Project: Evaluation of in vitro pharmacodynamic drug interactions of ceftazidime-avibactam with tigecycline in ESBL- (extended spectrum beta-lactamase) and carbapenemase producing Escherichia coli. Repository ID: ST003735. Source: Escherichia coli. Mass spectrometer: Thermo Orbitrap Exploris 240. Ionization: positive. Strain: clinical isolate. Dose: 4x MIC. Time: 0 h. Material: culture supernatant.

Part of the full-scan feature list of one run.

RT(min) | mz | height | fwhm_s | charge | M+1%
1.55 | 397.212 | 1.2e6 | 4 | - | -
1.55 | 335.196 | 1.2e6 | 5 | - | -
1.55 | 181.133 | 1.1e6 | 6 | - | -
1.55 | 402.238 | 1.1e6 | 6 | - | -
1.55 | 384.249 | 1.1e6 | 4 | - | -
1.55 | 391.186 | 1.1e6 | 5 | - | -
1.55 | 362.207 | 9.9e5 | 5 | - | -
1.55 | 268.165 | 9.7e5 | 4 | - | -
1.55 | 316.165 | 9.3e5 | 3 | - | -
1.55 | 269.186 | 7.6e5 | 7 | - | -
1.55 | 393.202 | 7.5e5 | 6 | - | -
1.55 | 326.153 | 7.4e5 | 4 | - | -
1.55 | 313.175 | 6.8e5 | 5 | - | -
1.55 | 358.368 | 6.7e5 | 3 | - | -
1.55 | 285.144 | 6.6e5 | 4 | - | -
1.55 | 253.154 | 6.0e5 | 5 | - | -
1.57 | 130.159 | 6.2e6 | 3 | - | -
1.57 | 275.142 | 6.0e6 | 5 | - | -
1.57 | 178.068 | 3.4e6 | 3 | - | -
1.57 | 370.233 | 1.5e6 | 5 | - | -
1.57 | 239.139 | 1.3e6 | 10 | - | -
1.57 | 177.138 | 1.1e6 | 3 | - | -
1.57 | 167.081 | 8.8e5 | 4 | - | -
1.57 | 195.122 | 8.5e5 | 8 | - | -
1.57 | 251.175 | 8.0e5 | 4 | - | -
1.57 | 295.163 | 7.6e5 | 6 | - | -
1.57 | 187.123 | 7.4e5 | 4 | - | -
1.57 | 376.222 | 7.1e5 | 6 | - | -
1.57 | 392.216 | 6.7e5 | 4 | - | -
1.58 | 151.123 | 7.1e6 | 4 | - | -
1.58 | 163.123 | 1.1e6 | 9 | - | -
1.60 | 120.065 | 3.2e6 | 237 | - | -
1.60 | 243.149 | 2.4e6 | 6 | 1 | 16
1.60 | 428.275 | 1.1e6 | 6 | - | -
1.60 | 171.113 | 8.5e5 | 6 | - | -
1.60 | 86.060 | 8.4e5 | 5 | - | -
1.61 | 373.197 | 1.0e6 | 6 | - | -
1.63 | 359.181 | 6.7e6 | 5 | 1 | 14
1.63 | 603.359 | 2.1e6 | 4 | 1 | 31
1.63 | 280.165 | 1.8e6 | 6 | 1 | 17
1.63 | 381.163 | 1.2e6 | 4 | - | -
1.63 | 106.050 | 9.1e5 | 46 | - | -
1.63 | 397.137 | 8.1e5 | 4 | - | -
1.64 | 271.165 | 4.9e6 | 5 | 1 | 11
1.64 | 359.217 | 1.5e6 | 4 | - | -
1.64 | 293.147 | 8.4e5 | 4 | - | -
1.64 | 341.170 | 7.5e5 | 5 | - | -
1.66 | 340.223 | 6.7e6 | 5 | - | -
1.66 | 257.149 | 5.4e6 | 5 | 1 | 16
1.66 | 358.233 | 2.9e6 | 5 | 1 | 19
1.66 | 420.249 | 1.8e6 | 4 | - | -
1.66 | 363.191 | 1.4e6 | 4 | - | -
1.66 | 169.097 | 1.0e6 | 7 | - | -
1.66 | 589.379 | 9.5e5 | 6 | - | -
1.66 | 279.132 | 8.6e5 | 5 | - | -
1.66 | 140.070 | 7.6e5 | 7 | - | -
1.66 | 297.181 | 7.2e5 | 4 | - | -
1.66 | 434.264 | 6.2e5 | 4 | - | -
1.68 | 344.218 | 6.3e6 | 4 | - | -
1.68 | 355.165 | 5.5e6 | 3 | - | -
1.68 | 552.338 | 5.2e6 | 3 | - | -
1.68 | 315.191 | 4.3e6 | 4 | - | -
1.68 | 414.260 | 4.2e6 | 4 | 1 | 19
1.68 | 402.223 | 3.2e6 | 5 | - | -
1.68 | 416.239 | 2.9e6 | 5 | - | -
1.68 | 345.202 | 2.8e6 | 4 | - | -
1.68 | 305.149 | 2.8e6 | 4 | - | -
1.68 | 400.244 | 2.6e6 | 4 | - | -
1.68 | 349.175 | 2.1e6 | 4 | - | -
1.68 | 596.365 | 1.7e6 | 3 | - | -
1.68 | 411.260 | 1.5e6 | 15 | - | -
1.68 | 402.238 | 1.3e6 | 4 | - | -
1.68 | 228.123 | 1.1e6 | 4 | - | -
1.68 | 285.181 | 1.1e6 | 6 | - | -
1.68 | 283.165 | 1.1e6 | 4 | - | -
1.68 | 214.107 | 1.1e6 | 3 | - | -
1.68 | 406.233 | 9.8e5 | 4 | - | -
1.68 | 354.202 | 9.4e5 | 5 | - | -
1.68 | 425.276 | 9.3e5 | 5 | - | -
1.68 | 501.292 | 7.8e5 | 5 | - | -
1.68 | 442.254 | 7.1e5 | 6 | - | -
1.68 | 397.244 | 6.9e5 | 3 | - | -
1.68 | 358.176 | 6.8e5 | 4 | - | -
1.68 | 398.228 | 6.7e5 | 5 | - | -
1.68 | 430.254 | 6.0e5 | 5 | - | -
1.69 | 247.111 | 7.3e6 | 4 | - | -
1.69 | 360.191 | 7.3e6 | 4 | 1 | 23
1.69 | 484.265 | 7.0e6 | 3 | - | -
1.69 | 183.091 | 6.7e6 | 4 | - | -
1.69 | 197.128 | 6.7e6 | 5 | 1 | 11
1.69 | 215.139 | 6.6e6 | 53 | - | -
1.69 | 225.123 | 6.1e6 | 4 | - | -
1.69 | 324.192 | 5.9e6 | 4 | - | -
1.69 | 295.111 | 5.6e6 | 3 | - | -
1.69 | 424.244 | 5.2e6 | 4 | 1 | 22
1.69 | 334.176 | 5.2e6 | 3 | - | -
1.69 | 291.134 | 5.1e6 | 4 | - | -
1.69 | 328.186 | 4.9e6 | 5 | 1 | 14
1.69 | 211.108 | 4.9e6 | 5 | - | -
1.69 | 390.202 | 4.7e6 | 4 | - | -
1.69 | 123.055 | 4.5e6 | 4 | - | -
1.69 | 438.259 | 4.4e6 | 3 | - | -
1.69 | 343.186 | 4.3e6 | 3 | - | -
1.69 | 261.090 | 4.1e6 | 4 | - | -
1.69 | 468.233 | 3.6e6 | 4 | - | -
1.69 | 183.113 | 3.5e6 | 4 | - | -
1.69 | 201.123 | 3.4e6 | 5 | - | -
1.69 | 618.313 | 3.3e6 | 3 | - | -
1.69 | 229.118 | 3.2e6 | 8 | - | -
1.69 | 290.113 | 3.0e6 | 4 | - | -
1.69 | 598.344 | 2.9e6 | 4 | - | -
1.69 | 338.207 | 2.8e6 | 4 | - | -
1.69 | 330.202 | 2.7e6 | 4 | - | -
1.69 | 242.150 | 2.7e6 | 4 | - | -
1.69 | 370.197 | 2.6e6 | 5 | - | -
1.69 | 277.154 | 2.5e6 | 5 | - | -
1.69 | 365.170 | 2.4e6 | 4 | - | -
1.69 | 600.396 | 2.3e6 | 5 | - | -
1.69 | 301.175 | 2.3e6 | 5 | - | -
1.69 | 312.191 | 2.3e6 | 5 | - | -
1.69 | 699.464 | 2.2e6 | 5 | - | -
1.69 | 293.149 | 2.1e6 | 8 | - | -
1.69 | 602.285 | 2.1e6 | 3 | - | -
1.69 | 452.217 | 2.0e6 | 4 | - | -
1.69 | 326.171 | 2.0e6 | 4 | - | -
1.69 | 372.213 | 2.0e6 | 4 | - | -
1.69 | 377.170 | 2.0e6 | 4 | - | -
1.69 | 228.134 | 2.0e6 | 4 | - | -
1.69 | 172.097 | 1.9e6 | 5 | - | -
1.69 | 364.184 | 1.8e6 | 5 | - | -
1.69 | 570.349 | 1.7e6 | 5 | 1 | 29
1.69 | 371.229 | 1.7e6 | 4 | - | -
1.69 | 347.196 | 1.7e6 | 3 | - | -
1.69 | 288.192 | 1.6e6 | 5 | - | -
1.69 | 378.148 | 1.6e6 | 4 | - | -
1.69 | 208.097 | 1.6e6 | 5 | - | -
1.69 | 408.212 | 1.5e6 | 6 | - | -
1.69 | 346.176 | 1.5e6 | 3 | - | -
1.69 | 329.170 | 1.5e6 | 18 | - | -
1.69 | 570.312 | 1.5e6 | 4 | - | -
1.69 | 200.111 | 1.4e6 | 9 | - | -
1.69 | 404.218 | 1.4e6 | 3 | - | -
1.69 | 367.186 | 1.4e6 | 4 | - | -
1.69 | 233.095 | 1.3e6 | 4 | - | -
1.69 | 325.175 | 1.3e6 | 5 | - | -
1.69 | 556.333 | 1.3e6 | 3 | - | -
1.69 | 337.175 | 1.3e6 | 4 | - | -
1.69 | 313.176 | 1.3e6 | 5 | - | -
1.69 | 581.317 | 1.2e6 | 3 | - | -
1.69 | 496.276 | 1.2e6 | 3 | - | -
1.69 | 568.297 | 1.2e6 | 5 | - | -
1.69 | 219.149 | 1.1e6 | 5 | - | -
1.69 | 592.345 | 1.1e6 | 4 | - | -
1.69 | 287.160 | 1.1e6 | 4 | - | -
1.69 | 157.097 | 1.1e6 | 5 | - | -
1.69 | 323.160 | 1.1e6 | 5 | - | -
1.69 | 167.081 | 1.0e6 | 3 | - | -
1.69 | 385.244 | 1.0e6 | 7 | - | -
1.69 | 351.191 | 1.0e6 | 4 | - | -
1.69 | 212.092 | 1.0e6 | 3 | - | -
1.69 | 478.254 | 9.4e5 | 4 | - | -
1.69 | 311.139 | 9.1e5 | 4 | - | -
1.69 | 197.092 | 8.6e5 | 9 | - | -
1.69 | 182.081 | 8.5e5 | 11 | - | -
1.69 | 143.081 | 8.5e5 | 6 | - | -
1.69 | 254.150 | 8.5e5 | 18 | - | -
1.69 | 378.201 | 8.4e5 | 4 | - | -
1.69 | 464.239 | 8.3e5 | 6 | - | -
1.69 | 471.281 | 8.2e5 | 5 | - | -
1.69 | 323.196 | 8.2e5 | 6 | - | -
1.69 | 519.245 | 7.8e5 | 4 | - | -
1.69 | 450.223 | 7.8e5 | 6 | - | -
1.69 | 129.102 | 7.5e5 | 5 | - | -
1.69 | 324.228 | 7.4e5 | 5 | - | -
1.69 | 468.281 | 7.3e5 | 6 | - | -
1.69 | 407.181 | 7.0e5 | 5 | - | -
1.69 | 399.224 | 7.0e5 | 6 | - | -
1.69 | 418.199 | 6.3e5 | 6 | - | -
1.69 | 256.166 | 6.2e5 | 8 | - | -
1.69 | 273.127 | 6.2e5 | 6 | - | -
1.69 | 365.207 | 6.0e5 | 6 | - | -
1.71 | 412.223 | 7.3e6 | 4 | 1 | 25
1.71 | 620.365 | 4.3e6 | 5 | 1 | 43
1.71 | 572.365 | 2.9e6 | 6 | 1 | 30
1.71 | 443.323 | 2.7e6 | 4 | - | -
1.71 | 669.417 | 2.4e6 | 5 | 1 | 34
1.71 | 126.055 | 2.1e6 | 5 | - | -
1.71 | 683.432 | 2.1e6 | 5 | 1 | 36
1.71 | 455.322 | 2.0e6 | 4 | - | -
1.71 | 130.050 | 1.9e6 | 30 | - | -
1.71 | 60.044 | 1.8e6 | 12 | - | -
1.71 | 685.449 | 1.7e6 | 4 | - | -
1.71 | 782.501 | 1.6e6 | 4 | - | -
1.71 | 618.352 | 1.3e6 | 5 | - | -
1.71 | 187.108 | 1.1e6 | 7 | - | -
1.71 | 337.223 | 1.1e6 | 4 | - | -
1.71 | 249.160 | 9.4e5 | 4 | - | -
1.71 | 657.418 | 8.7e5 | 4 | - | -
1.71 | 150.091 | 8.3e5 | 6 | - | -
1.71 | 443.250 | 7.1e5 | 14 | - | -
1.71 | 634.380 | 6.6e5 | 5 | - | -
1.72 | 185.092 | 7.2e6 | 5 | - | -
1.72 | 552.375 | 1.8e6 | 6 | 1 | 32
1.72 | 606.349 | 6.2e5 | 5 | - | -
1.74 | 227.102 | 5.3e6 | 6 | 1 | 12
1.74 | 406.197 | 5.0e6 | 6 | 1 | 22
1.74 | 209.092 | 3.4e6 | 6 | - | -
1.74 | 245.192 | 1.5e6 | 18 | - | -
1.74 | 171.149 | 1.5e6 | 25 | - | -
1.74 | 330.238 | 1.4e6 | 16 | - | -
1.74 | 303.155 | 1.4e6 | 4 | - | -
1.74 | 169.133 | 7.2e5 | 6 | - | -
1.75 | 382.139 | 4.2e6 | 5 | 1 | 25
1.75 | 369.165 | 2.2e6 | 15 | - | -
1.75 | 246.183 | 1.4e6 | 19 | - | -
1.75 | 364.129 | 1.4e6 | 3 | - | -
1.75 | 650.375 | 9.7e5 | 5 | 1 | 44
1.75 | 247.190 | 9.2e5 | 11 | - | -
1.75 | 226.118 | 8.3e5 | 4 | - | -
1.75 | 626.317 | 6.9e5 | 4 | - | -
1.77 | 220.118 | 1.7e6 | 7 | - | -
1.77 | 245.179 | 1.1e6 | 23 | - | -
1.77 | 263.150 | 7.6e5 | 6 | - | -
1.78 | 629.374 | 3.1e6 | 9 | 1 | 28
1.78 | 768.522 | 1.7e6 | 15 | 1 | 39
1.78 | 881.605 | 1.2e6 | 7 | 1 | 41
1.78 | 290.113 | 1.2e6 | 4 | - | -
1.78 | 351.155 | 9.3e5 | 5 | - | -
1.78 | 247.193 | 9.0e5 | 16 | - | -
1.78 | 129.066 | 7.6e5 | 5 | - | -
1.78 | 573.349 | 6.9e5 | 8 | - | -
1.78 | 156.113 | 6.9e5 | 5 | - | -
1.80 | 510.328 | 2.0e6 | 20 | - | -
1.80 | 176.092 | 1.4e6 | 5 | - | -
1.80 | 158.081 | 1.3e6 | 6 | - | -
1.80 | 615.359 | 9.4e5 | 18 | - | -
1.80 | 756.522 | 8.8e5 | 16 | - | -
1.80 | 175.108 | 8.7e5 | 14 | - | -
1.80 | 341.207 | 6.1e5 | 15 | - | -
1.81 | 604.337 | 2.3e6 | 7 | 1 | 27
1.81 | 245.178 | 1.1e6 | 24 | - | -
1.83 | 88.112 | 8.6e6 | 5 | - | -
1.83 | 360.158 | 5.1e6 | 9 | 1 | 17
1.83 | 227.081 | 2.8e6 | 6 | - | -
1.83 | 419.181 | 2.0e6 | 9 | 1 | 26
1.83 | 638.321 | 6.2e5 | 6 | - | -
1.84 | 86.096 | 8.4e6 | 25 | 1 | 7
1.84 | 192.102 | 1.3e6 | 8 | - | -
1.84 | 663.359 | 1.2e6 | 8 | 1 | 37
1.84 | 516.339 | 1.0e6 | 8 | 1 | 33
1.84 | 167.118 | 8.6e5 | 13 | - | -
1.84 | 492.290 | 7.8e5 | 27 | - | -
1.84 | 315.210 | 6.7e5 | 24 | - | -
1.84 | 523.258 | 6.6e5 | 5 | - | -
1.86 | 272.160 | 2.9e6 | 13 | - | -
1.86 | 489.274 | 2.5e6 | 5 | 1 | 23
1.86 | 643.438 | 1.6e6 | 12 | 1 | 35
1.86 | 459.260 | 1.4e6 | 38 | - | -
1.86 | 560.401 | 1.4e6 | 14 | - | -
1.86 | 179.118 | 1.3e6 | 6 | - | -
1.86 | 602.285 | 1.2e6 | 8 | - | -
1.86 | 475.258 | 6.5e5 | 5 | - | -
1.86 | 613.343 | 6.3e5 | 9 | - | -
1.87 | 101.107 | 2.3e6 | 5 | - | -
1.87 | 137.107 | 2.1e6 | 6 | - | -
1.87 | 317.134 | 1.7e6 | 14 | - | -
1.87 | 149.107 | 1.3e6 | 6 | - | -
1.87 | 479.263 | 1.0e6 | 9 | 1 | 34
1.87 | 400.255 | 9.9e5 | 8 | - | -
1.87 | 378.148 | 9.8e5 | 6 | - | -
1.87 | 541.406 | 6.4e5 | 5 | - | -
1.87 | 631.438 | 6.1e5 | 24 | - | -
1.89 | 403.150 | 7.2e5 | 20 | - | -
1.91 | 90.055 | 3.3e6 | 93 | - | -
1.91 | 473.275 | 2.7e6 | 12 | 1 | 28
1.91 | 463.289 | 2.1e6 | 9 | 1 | 27
1.91 | 120.081 | 1.9e6 | 5 | - | -
1.91 | 323.139 | 1.7e6 | 6 | 1 | 19
1.91 | 195.076 | 1.6e6 | 5 | - | -
1.91 | 212.103 | 1.3e6 | 5 | - | -
1.91 | 564.302 | 7.3e5 | 7 | - | -
1.92 | 320.124 | 6.2e6 | 7 | 1 | 16
1.92 | 245.149 | 5.3e6 | 15 | - | -
1.92 | 122.096 | 4.8e6 | 5 | 1 | 7
1.92 | 105.070 | 4.5e6 | 5 | - | -
1.92 | 340.186 | 4.4e6 | 17 | 1 | 20
1.92 | 302.113 | 1.9e6 | 6 | - | -
1.92 | 487.312 | 1.6e6 | 12 | 1 | 41
1.92 | 378.238 | 1.2e6 | 8 | - | -
1.92 | 691.450 | 9.8e5 | 10 | 1 | 38
1.92 | 507.242 | 9.5e5 | 8 | - | -
1.92 | 521.297 | 7.4e5 | 8 | - | -
1.92 | 355.150 | 7.0e5 | 23 | - | -
1.94 | 227.103 | 3.9e6 | 8 | 1 | 15
1.94 | 635.339 | 6.1e5 | 19 | - | -
1.95 | 782.537 | 1.9e6 | 16 | 1 | 40
1.95 | 582.312 | 1.3e6 | 8 | 1 | 32
1.97 | 584.365 | 5.0e6 | 8 | 1 | 31
1.97 | 784.553 | 1.5e6 | 12 | 1 | 54
1.97 | 216.142 | 7.1e5 | 16 | - | -
1.98 | 471.245 | 2.4e6 | 31 | 1 | 28
1.98 | 175.086 | 8.3e5 | 7 | - | -
1.98 | 201.160 | 7.2e5 | 8 | - | -
1.98 | 558.349 | 6.6e5 | 15 | - | -
2.00 | 120.081 | 1.8e6 | 10 | - | -
2.00 | 590.329 | 1.1e6 | 11 | 1 | 39
2.00 | 470.297 | 1.1e6 | 37 | - | -
2.00 | 305.170 | 7.4e5 | 14 | - | -
2.00 | 246.153 | 7.3e5 | 11 | - | -
2.00 | 244.202 | 6.3e5 | 7 | - | -
2.00 | 346.143 | 6.0e5 | 13 | - | -
2.01 | 344.241 | 2.0e6 | 11 | - | -
2.01 | 683.433 | 1.6e6 | 13 | - | -
2.01 | 344.239 | 1.3e6 | 5 | - | -
2.01 | 374.228 | 1.1e6 | 56 | - | -
2.01 | 251.142 | 1.1e6 | 28 | - | -
2.01 | 298.176 | 1.1e6 | 11 | - | -
2.01 | 681.417 | 9.6e5 | 13 | 1 | 56
2.01 | 568.333 | 7.0e5 | 11 | - | -
2.01 | 409.244 | 6.9e5 | 7 | - | -
2.03 | 440.181 | 1.5e6 | 9 | 1 | 27
2.03 | 371.207 | 9.2e5 | 9 | - | -
2.03 | 226.119 | 8.9e5 | 7 | - | -
2.03 | 228.416 | 7.4e5 | 20 | - | -
2.03 | 390.177 | 6.9e5 | 6 | - | -
2.03 | 321.111 | 6.8e5 | 5 | - | -
2.05 | 97.076 | 9.1e5 | 6 | - | -
2.06 | 132.102 | 6.0e6 | 4 | - | -
2.06 | 273.127 | 1.1e6 | 10 | - | -
2.06 | 314.171 | 1.1e6 | 14 | - | -
2.08 | 659.470 | 5.5e6 | 12 | 1 | 35
2.08 | 671.470 | 5.5e6 | 13 | 1 | 39
2.08 | 588.432 | 5.1e6 | 13 | 1 | 37
2.08 | 366.236 | 4.2e6 | 11 | 1 | 19
2.08 | 86.095 | 2.4e6 | 13 | - | -
2.08 | 345.251 | 2.2e6 | 10 | - | -
2.08 | 719.469 | 1.7e6 | 9 | 1 | 57
2.08 | 165.102 | 1.6e6 | 11 | - | -
2.08 | 679.437 | 9.7e5 | 10 | - | -
2.08 | 608.401 | 8.8e5 | 6 | - | -
2.08 | 681.451 | 6.7e5 | 7 | - | -
2.09 | 199.180 | 7.2e6 | 10 | 1 | 12
2.09 | 574.417 | 4.8e6 | 10 | 1 | 34
2.09 | 709.482 | 4.1e6 | 6 | 1 | 35
2.09 | 382.210 | 3.2e6 | 10 | 1 | 17
2.09 | 293.113 | 2.9e6 | 6 | 1 | 19
2.09 | 185.165 | 2.4e6 | 15 | 1 | 15
2.09 | 76.389 | 1.0e6 | 7 | - | -
2.09 | 102.055 | 9.4e5 | 117 | - | -
2.09 | 675.464 | 7.5e5 | 12 | - | -
2.09 | 247.111 | 7.4e5 | 10 | - | -
2.09 | 585.433 | 7.0e5 | 8 | 1 | 47
2.09 | 725.456 | 6.9e5 | 7 | 1 | 53
2.09 | 86.064 | 6.1e5 | 7 | - | -
2.11 | 344.265 | 1.8e6 | 8 | - | -
2.11 | 144.065 | 8.9e5 | 17 | - | -
2.11 | 606.387 | 7.6e5 | 14 | - | -
2.12 | 132.102 | 6.8e6 | 7 | - | -
2.12 | 213.160 | 5.8e6 | 10 | 1 | 14
2.12 | 707.467 | 1.7e6 | 10 | 1 | 43
2.12 | 130.086 | 1.4e6 | 11 | - | -
2.12 | 342.223 | 1.0e6 | 17 | - | -
2.12 | 714.427 | 7.8e5 | 9 | - | -
2.12 | 76.165 | 6.3e5 | 7 | - | -
2.14 | 342.227 | 1.4e6 | 11 | - | -
2.14 | 212.103 | 1.2e6 | 7 | - | -
2.14 | 170.081 | 1.1e6 | 11 | - | -
2.14 | 269.186 | 7.7e5 | 13 | - | -
2.15 | 344.243 | 3.1e6 | 8 | - | -
2.15 | 419.181 | 2.4e6 | 9 | 1 | 23
2.15 | 622.417 | 2.1e6 | 14 | 1 | 36
2.15 | 245.194 | 6.0e5 | 6 | - | -
2.17 | 277.122 | 1.0e6 | 12 | - | -
2.17 | 705.451 | 8.9e5 | 7 | 1 | 43
2.19 | 343.236 | 2.4e6 | 11 | - | -
2.19 | 279.134 | 8.3e5 | 20 | - | -
2.19 | 369.213 | 7.9e5 | 16 | - | -
2.20 | 392.181 | 2.8e6 | 14 | - | -
2.20 | 211.144 | 2.6e6 | 45 | - | -
2.20 | 456.234 | 2.1e6 | 10 | 1 | 24
2.20 | 592.381 | 2.0e6 | 11 | 1 | 35
2.20 | 364.220 | 2.0e6 | 10 | 1 | 18
2.20 | 183.149 | 1.5e6 | 13 | - | -
2.20 | 102.102 | 1.4e6 | 6 | - | -
2.20 | 380.194 | 1.1e6 | 13 | - | -
2.20 | 673.448 | 8.3e5 | 9 | - | -
2.22 | 657.454 | 5.0e6 | 11 | 1 | 33
2.22 | 669.454 | 5.0e6 | 12 | 1 | 36
2.22 | 712.411 | 1.6e6 | 10 | 1 | 36
2.22 | 677.422 | 7.1e5 | 11 | 1 | 41
2.22 | 468.234 | 6.4e5 | 11 | - | -
2.23 | 289.154 | 3.8e6 | 14 | - | -
2.23 | 372.184 | 2.8e6 | 22 | 1 | 12
2.23 | 570.385 | 2.0e6 | 9 | 1 | 28
2.23 | 306.144 | 1.4e6 | 11 | 1 | 26
2.23 | 231.162 | 1.2e6 | 12 | - | -
2.23 | 196.144 | 6.1e5 | 12 | - | -
2.25 | 120.081 | 3.6e6 | 9 | 1 | 9
2.25 | 649.343 | 2.6e6 | 8 | 1 | 37
2.25 | 408.249 | 2.2e6 | 9 | 1 | 25
